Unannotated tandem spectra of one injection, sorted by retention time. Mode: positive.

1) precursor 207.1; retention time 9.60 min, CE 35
[74.0|453;102.0|272;118.0|40;120.1|316;145.1|723;146.0|364;161.1|515;162.1|72;189.2|50;190.1|1000]

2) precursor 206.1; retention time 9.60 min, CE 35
[74.1|476;102.0|245;118.1|48;120.0|371;144.1|386;145.1|792;160.0|587;161.2|46;162.2|41;165.0|45;188.2|83;189.1|1000]

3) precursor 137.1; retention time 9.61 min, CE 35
[90.0|1000;118.9|66;120.0|79]

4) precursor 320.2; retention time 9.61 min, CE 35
[107.0|1000;135.2|66;171.1|50;187.3|48;230.2|62;236.2|49;243.2|53;250.3|47;257.1|125;258.4|118;261.2|63;264.3|59;269.4|56;274.3|567;275.2|915;276.1|80;277.1|74;278.3|49;285.1|66;290.3|101;291.3|53;292.2|69;297.0|54;302.2|560;303.1|186;305.2|76;311.8|60;320.4|47]

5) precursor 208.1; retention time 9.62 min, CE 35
[74.0|552;102.1|375;118.1|65;120.0|455;145.1|336;146.1|1000;147.0|53;161.0|238;162.0|463;163.1|71;190.2|565;191.2|919;192.1|46]

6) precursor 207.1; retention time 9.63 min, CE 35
[74.0|399;102.0|251;120.1|323;145.1|651;146.1|334;161.0|498;162.1|95;189.2|60;190.1|1000]

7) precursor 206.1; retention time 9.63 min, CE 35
[74.0|486;102.1|280;118.1|50;120.1|396;144.1|392;145.1|668;159.4|71;160.2|504;161.1|43;162.2|50;188.3|141;189.1|1000]

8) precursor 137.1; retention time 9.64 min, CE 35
[90.0|1000;95.1|43;118.9|63;120.0|70]

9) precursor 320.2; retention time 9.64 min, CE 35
[107.0|1000;136.0|76;163.2|48;221.1|68;224.2|68;231.2|66;232.2|52;236.4|48;237.1|57;249.9|61;257.0|86;260.4|52;264.2|83;274.1|190;275.0|896;276.1|107;277.3|79;278.3|100;279.2|129;284.1|74;290.7|124;291.6|132;301.2|51;302.0|376;303.1|297;304.4|58;305.2|64;320.4|116]

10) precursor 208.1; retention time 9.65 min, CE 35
[72.0|40;74.0|490;102.1|341;118.1|43;120.1|437;145.0|286;146.1|1000;147.2|63;161.0|168;162.1|486;163.1|70;190.1|433;191.2|866;192.2|54]

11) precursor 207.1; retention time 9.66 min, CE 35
[74.0|368;102.0|252;120.0|302;145.1|632;146.1|299;160.9|477;162.1|137;190.1|1000]

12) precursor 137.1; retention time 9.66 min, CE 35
[90.0|1000;95.1|44;118.9|67;120.0|63]

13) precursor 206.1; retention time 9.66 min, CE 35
[74.0|437;102.0|255;118.1|54;120.1|362;144.1|359;145.2|627;159.5|63;160.2|471;162.2|45;165.1|62;188.2|83;189.1|1000]

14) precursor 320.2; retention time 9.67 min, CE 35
[107.1|726;107.9|44;179.1|44;185.4|65;214.7|57;216.2|51;232.1|77;257.2|130;261.2|54;262.3|65;264.4|66;274.2|386;275.1|1000;276.2|72;277.4|148;278.3|113;279.2|111;284.1|44;285.0|77;289.7|51;291.1|125;292.2|145;301.9|281;302.6|412;305.4|117;306.1|60;310.9|95;320.5|131]

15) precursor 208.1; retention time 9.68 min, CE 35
[74.1|539;102.0|383;118.1|64;120.0|411;145.1|309;146.1|1000;147.1|67;161.0|197;162.0|562;163.1|92;190.1|467;191.1|923;192.1|49]

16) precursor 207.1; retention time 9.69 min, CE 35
[73.9|417;102.0|248;118.2|47;120.1|343;145.0|624;146.1|332;161.0|533;162.1|149;190.1|1000]

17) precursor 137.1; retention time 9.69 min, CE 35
[89.9|1000;118.9|62;120.1|70]

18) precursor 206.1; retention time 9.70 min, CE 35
[74.0|410;102.0|244;118.0|40;120.0|324;144.0|324;145.0|686;159.1|57;160.0|456;162.1|50;165.0|67;188.1|125;189.1|1000]

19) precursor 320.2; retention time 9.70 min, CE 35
[107.0|752;108.0|47;222.2|70;223.2|59;224.1|46;230.0|52;232.1|58;236.9|51;249.6|116;257.2|137;262.3|109;264.4|72;269.4|57;270.3|77;274.1|388;275.2|1000;277.1|103;278.2|144;279.1|166;284.2|62;290.4|54;291.6|155;302.1|378;303.1|280;304.4|49;305.2|162;305.8|84;320.1|165]

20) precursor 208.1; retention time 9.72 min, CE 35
[72.1|42;74.1|609;102.1|371;118.1|91;120.0|442;145.1|283;146.1|1000;147.2|50;161.1|219;162.1|579;163.2|88;190.1|566;191.1|987;192.2|58]

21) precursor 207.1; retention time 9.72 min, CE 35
[74.0|419;102.0|268;120.1|311;145.0|654;146.1|344;161.0|526;162.1|155;189.1|76;190.1|1000]

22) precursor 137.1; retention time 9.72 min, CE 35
[90.0|1000;95.0|40;118.9|72;120.0|68]

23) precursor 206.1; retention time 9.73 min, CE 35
[74.0|375;102.1|198;116.0|41;120.1|274;144.1|331;145.1|542;160.0|520;162.1|45;165.0|82;178.1|58;183.1|45;188.1|129;189.1|1000]

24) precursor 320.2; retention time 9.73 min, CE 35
[107.2|1000;171.2|51;205.2|60;208.3|62;221.3|72;249.4|80;257.1|119;260.2|54;262.3|150;263.5|49;264.2|77;273.2|69;274.5|327;275.2|812;276.2|141;278.9|254;283.6|79;284.6|117;290.3|51;291.3|106;292.0|85;301.5|62;302.1|575;303.1|285;304.4|94;305.4|111;306.3|52;320.5|137]

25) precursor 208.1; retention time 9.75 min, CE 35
[73.9|571;102.0|308;118.0|47;120.0|402;145.1|283;146.1|1000;147.2|62;161.0|197;162.1|600;163.2|99;167.1|41;189.0|58;190.1|484;191.1|897;192.1|60]

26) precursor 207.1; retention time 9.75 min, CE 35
[74.1|440;102.0|227;120.1|307;145.1|652;146.2|303;161.0|477;162.1|187;165.0|46;189.1|72;190.1|1000]

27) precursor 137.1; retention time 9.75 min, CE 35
[90.0|1000;95.0|45;118.9|62;120.1|63]

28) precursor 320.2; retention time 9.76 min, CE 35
[107.0|873;187.1|84;196.2|61;221.2|64;235.5|68;236.5|72;246.2|56;256.9|125;258.0|61;259.1|143;260.2|63;263.3|64;264.1|86;270.2|65;274.4|581;275.1|1000;276.3|81;277.4|83;278.2|127;279.2|167;290.5|62;291.5|76;292.3|96;301.4|116;302.2|497;303.1|283;305.5|60;306.3|64]

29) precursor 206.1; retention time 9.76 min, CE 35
[74.0|397;102.1|237;115.9|74;120.1|318;144.0|281;145.1|588;159.9|515;161.1|81;162.1|45;164.4|42;165.1|82;178.1|69;182.9|89;188.1|205;189.1|1000]

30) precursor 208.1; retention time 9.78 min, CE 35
[71.9|41;74.0|587;102.0|340;118.1|43;120.0|404;145.0|298;146.1|969;147.0|59;160.9|233;162.0|571;163.2|98;167.0|65;189.4|56;190.1|539;191.1|1000;192.1|51]

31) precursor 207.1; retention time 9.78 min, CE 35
[74.0|410;102.0|271;118.1|41;120.1|347;145.1|781;146.1|363;151.1|49;161.0|567;162.2|210;163.1|42;165.1|51;189.2|123;190.1|1000]

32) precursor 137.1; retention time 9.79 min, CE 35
[90.0|1000;118.9|68;120.0|65]

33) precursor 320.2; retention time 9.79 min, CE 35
[107.1|1000;108.1|69;137.1|59;224.3|99;236.1|112;257.2|92;260.3|77;264.3|66;270.4|50;273.1|75;274.4|558;275.1|809;275.9|172;276.9|96;277.5|194;278.3|78;279.2|103;284.0|83;290.3|57;291.2|140;292.4|88;301.5|72;302.1|276;303.1|298;304.7|67;305.4|107;311.5|79;320.0|160]

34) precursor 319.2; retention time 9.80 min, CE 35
[107.1|1000;170.8|82;207.1|80;229.2|82;256.0|140;257.3|96;259.3|197;261.1|144;263.3|81;269.2|212;273.3|250;274.0|823;275.2|140;276.3|162;277.4|180;278.4|88;283.4|108;286.8|74;289.5|99;290.4|142;291.2|237;292.2|130;298.9|213;301.1|908;302.2|313;304.5|208;310.0|77;319.4|135]

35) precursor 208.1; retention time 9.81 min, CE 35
[72.0|47;74.0|589;102.0|417;118.0|63;120.1|480;145.1|341;146.1|1000;147.1|40;151.0|47;161.0|228;162.1|738;163.1|135;167.1|108;189.2|112;190.1|487;191.1|966;192.1|61]

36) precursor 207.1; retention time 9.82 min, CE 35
[74.1|444;102.1|263;120.1|362;145.0|756;146.1|353;161.0|567;162.1|265;163.2|47;165.2|59;189.1|128;190.1|1000]

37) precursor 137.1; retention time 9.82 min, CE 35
[89.9|1000;95.0|43;119.0|71;120.1|64]

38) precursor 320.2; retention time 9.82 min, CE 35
[107.1|698;108.1|48;191.4|49;214.1|64;222.3|71;236.3|51;248.1|47;257.1|166;260.1|88;263.2|86;264.1|108;273.3|73;274.4|393;275.2|1000;276.2|53;277.2|91;278.2|203;279.1|115;284.1|117;290.5|106;291.4|228;301.5|67;302.2|651;303.3|211;305.3|172;308.0|78;310.7|139;320.5|227]

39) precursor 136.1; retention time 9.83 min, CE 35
[89.0|1000;90.0|389;118.0|126;119.0|223]

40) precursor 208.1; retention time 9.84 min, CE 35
[72.0|40;74.0|588;102.0|334;118.1|51;120.1|389;145.0|322;146.1|1000;147.1|65;151.1|56;161.0|248;162.1|689;163.2|108;165.2|54;167.1|93;189.2|105;190.1|506;191.1|924;192.2|63]

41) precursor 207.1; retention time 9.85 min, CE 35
[74.0|501;102.0|267;118.1|62;120.2|348;145.0|730;146.1|365;151.1|71;160.9|668;162.1|276;163.2|44;165.2|111;189.3|189;190.1|1000]

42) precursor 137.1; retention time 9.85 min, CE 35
[90.0|1000;118.9|72;120.1|59]

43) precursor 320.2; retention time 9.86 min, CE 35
[107.1|989;108.0|67;208.3|54;221.1|70;222.1|80;233.0|70;245.2|90;250.2|94;257.1|155;259.0|64;261.1|69;264.3|84;274.2|406;275.1|1000;277.4|133;278.4|156;279.1|258;284.2|94;289.2|62;291.3|190;292.1|96;296.9|56;300.0|53;302.1|702;303.1|413;304.3|79;305.4|65;320.5|83]

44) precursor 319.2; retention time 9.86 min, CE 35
[107.1|702;135.1|57;191.0|128;207.2|128;227.9|67;236.5|70;256.0|141;257.1|65;260.2|77;262.7|126;267.4|77;269.4|241;272.1|119;273.0|172;274.0|1000;275.0|177;276.1|65;277.4|153;283.3|62;289.2|104;290.2|163;291.2|119;299.0|264;301.1|774;302.3|166;303.2|66;304.4|65;319.3|61]

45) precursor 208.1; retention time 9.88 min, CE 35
[74.0|498;102.0|337;118.1|54;120.0|464;145.1|264;146.1|843;147.2|74;151.2|53;160.4|53;161.1|190;162.1|813;163.2|137;165.1|80;167.0|96;185.0|54;189.1|78;190.1|595;191.1|1000;192.1|65;193.1|85]

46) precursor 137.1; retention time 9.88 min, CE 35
[90.0|1000;95.1|42;118.9|60;120.0|65]

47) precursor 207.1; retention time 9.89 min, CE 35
[74.1|399;102.0|241;118.1|47;120.1|302;145.1|667;146.1|322;151.1|53;161.0|478;162.2|328;165.2|112;189.3|244;190.1|1000]

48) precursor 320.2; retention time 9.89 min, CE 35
[107.0|938;221.2|78;224.2|64;230.0|84;236.2|67;238.7|76;244.8|76;256.9|209;258.2|102;259.3|129;260.9|75;263.0|72;269.3|103;273.9|162;275.0|1000;276.1|86;277.1|125;278.3|132;279.2|206;284.2|127;290.2|67;291.4|127;292.4|97;302.2|604;303.1|323;304.5|94;305.4|178;320.1|270]

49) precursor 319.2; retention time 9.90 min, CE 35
[107.1|595;133.1|64;151.1|74;173.3|50;187.3|50;191.2|61;203.2|54;212.9|55;222.3|59;235.6|48;249.3|45;256.1|57;269.3|86;272.0|45;273.0|219;274.1|788;275.2|137;276.4|81;277.2|65;278.1|64;282.9|57;287.0|45;289.2|108;298.2|51;301.1|1000;302.2|135;304.3|105;311.0|68]

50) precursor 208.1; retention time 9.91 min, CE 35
[72.0|50;74.0|622;102.0|376;118.1|41;120.1|381;133.1|55;145.2|371;146.1|878;147.1|67;151.1|78;161.0|313;162.1|810;163.2|123;165.2|71;167.1|103;179.1|51;189.1|108;190.1|464;191.1|1000;192.2|57]

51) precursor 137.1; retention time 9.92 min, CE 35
[90.0|1000;95.0|49;118.9|75;119.9|69]

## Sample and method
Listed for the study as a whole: Medicago truncatula, blank sample
Acquired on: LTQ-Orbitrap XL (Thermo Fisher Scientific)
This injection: treatment: 13C-labeled; cultivar: Jemalong A17; organism: Medicago truncatula; tissue: shoot
Dataset: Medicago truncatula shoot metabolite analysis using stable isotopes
